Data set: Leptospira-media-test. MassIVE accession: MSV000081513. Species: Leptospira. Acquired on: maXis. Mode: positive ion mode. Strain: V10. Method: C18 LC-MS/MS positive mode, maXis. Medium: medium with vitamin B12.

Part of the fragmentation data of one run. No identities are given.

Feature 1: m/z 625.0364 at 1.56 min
393.972 | 20; 475.995 | 20; 477.991 | 36; 540.006 | 103; 558.017 | 38; 622.029 | 1000; 623.031 | 179

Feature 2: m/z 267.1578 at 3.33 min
249.145 | 142; 267.157 | 1000

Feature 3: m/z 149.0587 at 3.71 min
77.036 | 150; 95.022 | 22; 95.047 | 299; 105.032 | 1000; 106.035 | 76; 149.058 | 182

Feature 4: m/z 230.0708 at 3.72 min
95.045 | 109; 105.030 | 1000; 106.034 | 84; 149.059 | 965; 150.061 | 136; 163.025 | 69; 179.001 | 123; 197.012 | 272; 213.056 | 80; 215.023 | 420

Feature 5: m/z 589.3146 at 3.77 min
87.039 | 28; 89.056 | 117; 133.084 | 92; 155.067 | 41; 177.113 | 39; 199.096 | 41; 201.121 | 31; 217.102 | 34; 261.129 | 55; 305.157 | 54; 331.178 | 35; 349.186 | 52; 393.207 | 80; 437.235 | 73; 481.265 | 48; 525.270 | 27; 558.024 | 38; 586.307 | 395; 586.806 | 249; 587.314 | 105; 587.814 | 47; 589.312 | 1000

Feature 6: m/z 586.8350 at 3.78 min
87.041 | 362; 89.056 | 463; 95.047 | 137; 111.042 | 261; 113.061 | 223; 131.074 | 126; 133.086 | 1000; 155.064 | 176; 175.095 | 188; 177.110 | 220; 195.123 | 127; 199.096 | 168; 217.099 | 140; 261.131 | 165; 305.158 | 214; 349.185 | 146; 393.210 | 468; 437.238 | 284; 481.263 | 323; 482.264 | 138; 558.016 | 267; 564.286 | 157

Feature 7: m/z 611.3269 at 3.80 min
89.058 | 74; 111.041 | 28; 133.082 | 75; 155.067 | 21; 177.109 | 25; 217.104 | 31; 251.086 | 20; 305.160 | 34; 306.163 | 20; 349.181 | 73; 393.093 | 21; 393.212 | 72; 394.210 | 24; 411.114 | 22; 437.240 | 64; 481.263 | 43; 525.292 | 19; 569.315 | 16; 586.293 | 22; 586.802 | 25; 608.230 | 17; 608.318 | 345; 608.820 | 213; 609.319 | 135; 609.820 | 35; 611.325 | 1000

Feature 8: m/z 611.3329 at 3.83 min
89.056 | 114; 95.047 | 56; 99.042 | 56; 111.041 | 40; 113.058 | 35; 131.070 | 29; 133.085 | 280; 134.089 | 35; 155.070 | 36; 177.112 | 109; 199.096 | 43; 239.150 | 30; 243.126 | 95; 261.126 | 46; 283.175 | 41; 349.181 | 51; 393.212 | 48; 437.241 | 48; 481.261 | 61; 482.263 | 29; 525.291 | 39; 608.318 | 204; 608.821 | 125; 609.320 | 55; 611.326 | 1000

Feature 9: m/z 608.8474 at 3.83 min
87.043 | 107; 89.058 | 609; 113.054 | 103; 131.070 | 125; 133.085 | 1000; 151.095 | 117; 175.098 | 153; 177.111 | 449; 195.118 | 163; 243.125 | 146; 287.148 | 175; 393.102 | 107; 393.206 | 141; 437.238 | 222; 481.266 | 109

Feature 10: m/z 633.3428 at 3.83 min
89.057 | 60; 131.067 | 18; 133.085 | 102; 155.070 | 17; 177.113 | 41; 199.094 | 18; 217.103 | 19; 251.082 | 20; 261.130 | 25; 287.152 | 29; 305.158 | 46; 349.185 | 76; 375.207 | 15; 393.208 | 50; 437.236 | 53; 438.231 | 14; 481.265 | 34; 525.286 | 20; 608.322 | 20; 609.303 | 14; 630.332 | 419; 630.831 | 206; 631.332 | 88; 631.837 | 34; 633.339 | 1000

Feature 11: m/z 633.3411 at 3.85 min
87.038 | 20; 89.056 | 84; 90.060 | 24; 133.086 | 151; 137.060 | 21; 155.066 | 21; 173.081 | 20; 175.097 | 26; 177.107 | 24; 199.093 | 22; 261.135 | 47; 287.155 | 24; 305.161 | 48; 331.178 | 18; 349.180 | 36; 393.212 | 103; 394.217 | 31; 437.239 | 58; 481.272 | 36; 525.280 | 37; 591.296 | 17; 630.332 | 374; 630.828 | 191; 631.333 | 85; 631.832 | 29; 633.338 | 1000

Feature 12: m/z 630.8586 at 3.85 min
87.042 | 304; 89.057 | 619; 131.064 | 198; 133.085 | 1000; 137.058 | 200; 139.068 | 138; 155.075 | 151; 177.112 | 359; 199.097 | 136; 217.107 | 186; 243.126 | 218; 261.130 | 512; 305.159 | 440; 331.174 | 213; 333.065 | 144; 349.180 | 129; 393.215 | 297; 437.233 | 381; 481.262 | 420

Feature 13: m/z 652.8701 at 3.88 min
89.056 | 470; 95.045 | 131; 133.084 | 1000; 137.056 | 111; 166.091 | 127; 175.096 | 124; 177.111 | 416; 199.092 | 134; 261.137 | 165; 287.152 | 158; 305.160 | 199; 333.067 | 113; 349.181 | 335; 393.212 | 273; 437.240 | 311; 438.238 | 164; 481.259 | 201; 482.271 | 212; 525.297 | 199

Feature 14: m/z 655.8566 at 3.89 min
87.042 | 42; 89.056 | 119; 133.085 | 163; 134.090 | 37; 137.057 | 31; 155.072 | 52; 175.092 | 37; 177.112 | 63; 199.098 | 37; 217.100 | 34; 221.135 | 31; 243.122 | 43; 261.123 | 39; 287.153 | 41; 349.181 | 125; 393.215 | 45; 437.238 | 184; 481.260 | 80; 525.287 | 55; 652.342 | 245; 652.843 | 292; 653.345 | 143; 653.840 | 49; 654.349 | 36; 655.854 | 1000

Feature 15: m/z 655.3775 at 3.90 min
87.040 | 122; 89.057 | 708; 111.044 | 114; 133.085 | 1000; 137.059 | 112; 155.069 | 109; 173.079 | 165; 177.112 | 623; 239.150 | 104; 261.131 | 114; 287.151 | 137; 305.165 | 98; 331.179 | 112; 349.187 | 117; 393.202 | 146; 419.233 | 109; 437.239 | 262; 481.262 | 201; 525.293 | 132; 652.346 | 786; 652.849 | 659; 653.335 | 276

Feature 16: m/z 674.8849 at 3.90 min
89.058 | 634; 111.040 | 122; 133.084 | 1000; 155.070 | 220; 175.098 | 198; 177.110 | 485; 217.106 | 155; 261.128 | 169; 305.161 | 328; 331.169 | 135; 349.186 | 415; 393.207 | 338; 419.217 | 120; 437.237 | 214; 481.263 | 318; 507.289 | 123; 525.295 | 202; 526.291 | 137; 547.278 | 120; 569.311 | 117

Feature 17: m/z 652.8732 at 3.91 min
87.041 | 196; 89.056 | 459; 111.041 | 162; 131.064 | 122; 133.085 | 1000; 155.070 | 119; 177.110 | 247; 287.152 | 144; 331.175 | 207; 375.198 | 161; 481.266 | 306

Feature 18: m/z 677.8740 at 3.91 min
87.041 | 35; 89.056 | 159; 113.060 | 32; 133.084 | 189; 177.114 | 52; 199.095 | 33; 261.132 | 51; 287.154 | 43; 305.156 | 86; 349.180 | 54; 393.211 | 133; 437.234 | 130; 481.258 | 42; 482.264 | 42; 525.293 | 72; 569.331 | 33; 674.354 | 384; 674.856 | 298; 675.348 | 77; 677.865 | 1000

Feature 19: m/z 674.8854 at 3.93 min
87.042 | 351; 89.056 | 847; 111.042 | 252; 133.084 | 1000; 137.057 | 274; 177.112 | 653; 199.097 | 180; 283.179 | 177; 287.148 | 159; 305.161 | 232; 327.199 | 179; 349.192 | 159; 393.212 | 286; 419.229 | 196; 437.235 | 536; 481.259 | 367; 525.289 | 246; 569.322 | 234; 591.301 | 200

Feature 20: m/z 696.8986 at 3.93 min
89.057 | 402; 111.044 | 207; 133.084 | 1000; 155.066 | 192; 177.112 | 714; 199.102 | 148; 261.133 | 298; 287.152 | 185; 305.160 | 150; 331.177 | 177; 349.181 | 177; 393.204 | 172; 481.258 | 400; 525.291 | 219

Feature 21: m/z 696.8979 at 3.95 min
87.041 | 255; 89.056 | 507; 113.059 | 240; 133.085 | 1000; 177.111 | 828; 221.139 | 285; 261.135 | 255; 305.151 | 215; 327.197 | 220; 349.184 | 331; 393.212 | 351; 419.229 | 331; 437.237 | 260; 481.259 | 394; 525.300 | 232; 526.296 | 313; 569.318 | 275

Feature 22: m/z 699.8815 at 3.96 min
87.044 | 62; 89.056 | 128; 133.083 | 343; 155.067 | 66; 177.112 | 92; 261.127 | 86; 287.145 | 96; 393.213 | 68; 437.235 | 172; 481.253 | 107; 525.290 | 102; 569.319 | 73; 644.005 | 119; 696.366 | 335; 696.873 | 341; 697.372 | 126; 698.365 | 66; 699.882 | 1000

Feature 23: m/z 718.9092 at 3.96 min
89.056 | 255; 131.070 | 131; 133.086 | 1000; 134.089 | 142; 177.111 | 375; 239.152 | 125; 287.146 | 130; 349.183 | 188; 393.217 | 178; 437.243 | 173; 481.267 | 286; 525.287 | 194; 569.314 | 174

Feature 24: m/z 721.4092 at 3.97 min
89.057 | 272; 133.084 | 546; 137.058 | 146; 177.111 | 214; 261.131 | 192; 287.149 | 175; 305.161 | 135; 349.184 | 189; 437.236 | 211; 481.261 | 300; 525.292 | 182; 718.378 | 1000; 718.884 | 958; 719.387 | 418

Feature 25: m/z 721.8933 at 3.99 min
89.058 | 141; 133.083 | 296; 177.114 | 78; 261.127 | 57; 305.163 | 88; 349.186 | 57; 481.261 | 87; 525.285 | 110; 569.314 | 64; 718.380 | 179; 718.879 | 270; 721.893 | 1000

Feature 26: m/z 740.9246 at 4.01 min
89.057 | 669; 133.081 | 1000; 177.109 | 452; 305.159 | 182; 349.185 | 277; 393.211 | 347; 437.225 | 177; 481.257 | 196

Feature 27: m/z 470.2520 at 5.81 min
88.036 | 45; 98.981 | 132; 155.010 | 105; 173.020 | 77; 211.205 | 105; 285.244 | 1000; 286.247 | 219; 298.240 | 117; 365.207 | 38

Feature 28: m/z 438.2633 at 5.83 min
216.067 | 62; 266.247 | 227; 297.246 | 1000; 298.248 | 179

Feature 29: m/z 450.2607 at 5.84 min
120.965 | 51; 176.995 | 34; 195.002 | 100; 280.266 | 34; 285.243 | 366; 286.246 | 76; 309.242 | 77; 325.234 | 84; 387.191 | 76; 388.194 | 26; 405.204 | 1000; 406.203 | 141; 407.217 | 31; 448.241 | 78

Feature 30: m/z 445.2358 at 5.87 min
120.963 | 66; 136.927 | 64; 154.941 | 110; 172.950 | 64; 190.964 | 35; 192.958 | 30; 195.003 | 198; 210.970 | 42; 228.978 | 128; 246.994 | 75; 252.920 | 49; 270.934 | 68; 285.243 | 575; 286.247 | 61; 290.932 | 60; 308.948 | 208; 325.235 | 56; 326.957 | 75; 364.971 | 76; 383.159 | 69; 387.193 | 102; 403.159 | 50; 405.201 | 1000; 406.204 | 116; 421.168 | 333; 422.169 | 36; 439.178 | 302; 440.182 | 77

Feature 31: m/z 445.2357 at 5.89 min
120.966 | 68; 145.996 | 42; 154.938 | 45; 190.963 | 31; 195.003 | 83; 210.966 | 42; 228.978 | 54; 246.992 | 39; 270.931 | 56; 285.243 | 496; 286.247 | 54; 308.946 | 126; 325.236 | 60; 364.973 | 54; 387.195 | 115; 405.202 | 1000; 406.207 | 96; 421.170 | 150; 439.175 | 152; 440.180 | 33

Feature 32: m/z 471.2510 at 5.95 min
95.079 | 27; 97.101 | 38; 111.079 | 37; 120.965 | 261; 135.114 | 47; 137.131 | 28; 149.132 | 32; 164.007 | 279; 172.953 | 39; 195.001 | 56; 219.209 | 30; 270.931 | 34; 285.240 | 34; 308.949 | 52; 311.197 | 67; 311.260 | 1000; 312.262 | 175; 326.958 | 36; 333.237 | 62; 429.171 | 54; 431.219 | 339; 447.183 | 434; 448.201 | 62; 465.191 | 54

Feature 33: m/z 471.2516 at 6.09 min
120.964 | 52; 136.927 | 29; 154.944 | 38; 172.952 | 54; 195.002 | 144; 210.968 | 45; 228.977 | 104; 246.987 | 39; 299.256 | 47; 308.948 | 38; 311.194 | 53; 311.260 | 513; 312.261 | 98; 326.960 | 29; 329.199 | 44; 351.256 | 47; 364.981 | 37; 382.984 | 32; 391.155 | 64; 413.206 | 118; 429.172 | 85; 431.217 | 1000; 432.223 | 133; 447.184 | 816; 448.186 | 214; 449.194 | 30; 465.196 | 82; 466.192 | 44

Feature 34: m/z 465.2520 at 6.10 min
120.964 | 58; 121.100 | 41; 136.930 | 82; 145.998 | 63; 172.951 | 72; 190.963 | 78; 195.004 | 135; 210.974 | 43; 228.981 | 73; 246.992 | 66; 299.259 | 394; 300.264 | 162; 308.942 | 132; 311.257 | 117; 312.262 | 59; 339.260 | 59; 364.970 | 71; 401.204 | 137; 419.217 | 1000; 420.223 | 319; 421.223 | 86; 435.184 | 95; 439.173 | 46; 447.185 | 387; 448.188 | 123; 453.195 | 129; 462.264 | 58

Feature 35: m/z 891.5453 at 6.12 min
155.009 | 62; 216.062 | 67; 268.269 | 78; 280.266 | 78; 299.260 | 936; 300.262 | 136; 311.259 | 901; 312.261 | 164; 391.232 | 82; 422.269 | 270; 423.273 | 44; 434.267 | 187; 435.273 | 66; 440.279 | 860; 441.280 | 186; 442.286 | 53; 452.277 | 1000; 453.284 | 330; 454.281 | 42

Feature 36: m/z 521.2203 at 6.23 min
136.929 | 54; 154.942 | 63; 172.950 | 47; 190.965 | 38; 192.957 | 30; 210.969 | 91; 228.981 | 183; 246.992 | 80; 311.193 | 75; 311.257 | 46; 329.073 | 87; 329.203 | 56; 330.075 | 35; 391.161 | 48; 429.171 | 188; 429.680 | 40; 430.171 | 44; 447.183 | 1000; 448.191 | 197; 449.186 | 54; 453.195 | 29; 465.193 | 143; 521.217 | 79

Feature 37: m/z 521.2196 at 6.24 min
136.932 | 70; 154.942 | 66; 172.951 | 45; 190.966 | 40; 192.961 | 30; 210.967 | 82; 228.977 | 128; 246.991 | 95; 311.187 | 50; 311.257 | 37; 320.070 | 40; 329.072 | 78; 329.201 | 72; 330.079 | 40; 338.077 | 47; 373.144 | 43; 391.162 | 37; 409.160 | 30; 429.174 | 157; 429.679 | 39; 430.176 | 42; 447.182 | 1000; 448.188 | 275; 449.185 | 45; 465.193 | 146; 521.221 | 82

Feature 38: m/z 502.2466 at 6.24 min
81.065 | 43; 95.084 | 38; 97.099 | 40; 98.981 | 36; 120.963 | 52; 121.100 | 50; 155.009 | 83; 176.992 | 233; 195.002 | 441; 207.054 | 28; 269.041 | 74; 308.942 | 31; 311.259 | 1000; 312.261 | 224; 313.274 | 76; 314.279 | 77; 315.279 | 28; 413.206 | 136; 431.223 | 55; 487.241 | 37

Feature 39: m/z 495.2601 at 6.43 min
88.036 | 54; 95.083 | 47; 98.982 | 93; 109.097 | 20; 155.009 | 107; 173.021 | 122; 216.983 | 21; 234.995 | 28; 239.239 | 45; 280.267 | 24; 313.275 | 1000; 314.277 | 170; 326.272 | 168; 327.274 | 28; 393.241 | 40; 437.207 | 39; 449.194 | 49; 467.207 | 34

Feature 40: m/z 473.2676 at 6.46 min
120.964 | 58; 154.941 | 48; 172.952 | 68; 176.991 | 32; 190.959 | 44; 195.002 | 91; 210.968 | 68; 228.979 | 106; 246.987 | 82; 252.917 | 36; 270.929 | 69; 290.936 | 74; 308.945 | 241; 313.275 | 626; 314.279 | 131; 326.954 | 74; 353.266 | 59; 364.973 | 125; 382.986 | 52; 393.170 | 44; 411.184 | 49; 415.223 | 129; 433.234 | 1000; 434.236 | 154; 449.197 | 360; 450.200 | 110; 467.210 | 265; 468.212 | 68

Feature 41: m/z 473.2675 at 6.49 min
120.965 | 61; 136.930 | 43; 154.939 | 44; 172.953 | 72; 190.963 | 43; 195.002 | 141; 210.966 | 38; 228.980 | 96; 246.988 | 53; 252.921 | 42; 270.932 | 80; 308.946 | 229; 313.276 | 706; 314.280 | 96; 326.956 | 85; 346.962 | 38; 353.267 | 48; 364.972 | 143; 393.165 | 41; 411.185 | 42; 415.227 | 110; 431.185 | 49; 433.233 | 1000; 434.240 | 128; 449.199 | 290; 450.201 | 85; 467.207 | 267; 468.213 | 112

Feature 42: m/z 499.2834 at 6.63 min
97.100 | 31; 98.982 | 34; 120.965 | 73; 136.931 | 30; 145.993 | 38; 155.010 | 39; 173.019 | 35; 195.003 | 64; 313.275 | 172; 314.281 | 42; 325.275 | 156; 326.281 | 35; 339.247 | 46; 339.289 | 395; 340.295 | 107; 364.971 | 36; 379.281 | 51; 441.241 | 228; 442.242 | 33; 457.198 | 39; 459.250 | 1000; 460.252 | 140; 475.213 | 519; 476.219 | 112; 477.217 | 36; 493.221 | 53

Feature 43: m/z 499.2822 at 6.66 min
98.980 | 109; 120.964 | 117; 155.008 | 104; 173.019 | 83; 194.997 | 116; 228.975 | 60; 246.988 | 93; 308.943 | 55; 313.274 | 694; 314.283 | 85; 325.273 | 199; 326.276 | 97; 339.294 | 416; 340.294 | 83; 364.972 | 110; 379.279 | 75; 382.983 | 65; 441.241 | 65; 459.249 | 1000; 460.255 | 125; 475.212 | 394; 476.222 | 99; 493.224 | 74

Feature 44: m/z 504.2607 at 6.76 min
85.100 | 41; 109.099 | 36; 136.921 | 32; 155.011 | 37; 173.023 | 35; 176.992 | 258; 195.003 | 482; 239.238 | 27; 269.039 | 66; 313.275 | 1000; 314.279 | 145; 353.268 | 52; 364.963 | 33; 415.227 | 145; 433.230 | 80; 467.209 | 27; 489.255 | 54

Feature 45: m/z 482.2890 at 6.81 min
72.039 | 21; 95.084 | 32; 98.982 | 44; 155.010 | 108; 173.020 | 66; 239.238 | 48; 313.275 | 1000; 314.279 | 178; 339.293 | 26

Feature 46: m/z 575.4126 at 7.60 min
574.357 | 29; 574.851 | 46; 575.299 | 37; 575.413 | 1000

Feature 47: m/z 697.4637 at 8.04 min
311.296 | 54; 371.165 | 55; 371.220 | 1000; 372.219 | 119; 373.223 | 66

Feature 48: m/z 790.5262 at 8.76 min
311.259 | 540; 312.261 | 142; 364.285 | 1000; 365.291 | 199; 382.304 | 133; 754.499 | 58; 755.510 | 45; 772.502 | 124; 790.531 | 221

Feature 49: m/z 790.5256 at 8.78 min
311.258 | 503; 312.262 | 80; 364.287 | 1000; 365.293 | 158; 382.296 | 205; 446.263 | 54; 754.506 | 83; 772.515 | 170

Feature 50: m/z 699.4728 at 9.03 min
175.133 | 51; 311.298 | 46; 355.296 | 64; 384.328 | 1000; 385.327 | 154; 401.356 | 513; 402.357 | 104; 665.598 | 304; 666.559 | 57; 666.598 | 164; 699.477 | 593

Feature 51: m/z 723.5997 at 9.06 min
579.524 | 41; 579.545 | 43; 580.534 | 19; 723.600 | 1000
